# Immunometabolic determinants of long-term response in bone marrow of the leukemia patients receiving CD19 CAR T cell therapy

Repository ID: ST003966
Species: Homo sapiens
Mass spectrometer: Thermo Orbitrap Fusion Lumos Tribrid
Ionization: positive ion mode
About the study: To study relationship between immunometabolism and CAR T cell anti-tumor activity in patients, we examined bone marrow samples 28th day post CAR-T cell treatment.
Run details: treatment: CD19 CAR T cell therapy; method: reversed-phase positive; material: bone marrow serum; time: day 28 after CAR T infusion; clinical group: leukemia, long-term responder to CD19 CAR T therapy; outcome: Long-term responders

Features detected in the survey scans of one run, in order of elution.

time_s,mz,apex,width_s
405,959.4620,9.3e5,2
405,655.2808,3.5e6,3
405,864.4088,3.0e6,3
405,1309.5530,1.2e6,2
405,128.9507,1.2e6,5
405,539.2675,1.1e6,2
405,517.2854,1.1e6,2
405,352.1656,1.0e6,2
406,260.1856,3.0e6,2
406,125.9862,1.6e6,11
406,839.3404,1.2e6,2
407,126.1365,9.7e5,10
408,547.3324,3.5e6,2
408,569.3140,2.1e6,3
408,430.2436,2.0e6,3
408,416.0695,4.9e6,3
408,548.2914,2.7e6,2
409,971.3734,1.9e6,2
409,486.1908,1.1e6,2
409,304.2121,8.4e5,3
409,272.1857,1.1e6,3
410,578.3380,5.4e6,3
410,128.9507,1.2e6,7
410,394.1972,1.1e6,3
410,113.9637,2.1e6,6
410,742.3038,1.2e6,2
412,591.3586,2.1e6,3
412,125.9862,1.5e6,3
412,613.3402,1.5e6,2
412,284.2069,2.1e6,2
413,592.3176,1.6e6,3
413,428.0694,5.6e6,10
413,249.1962,2.2e6,2
413,761.3824,1.5e6,3
413,450.0514,7.3e5,5
414,530.1039,7.9e5,2
414,622.3644,3.1e6,2
414,857.3302,1.4e6,2
414,123.0804,7.2e5,5
415,113.9639,2.1e6,3
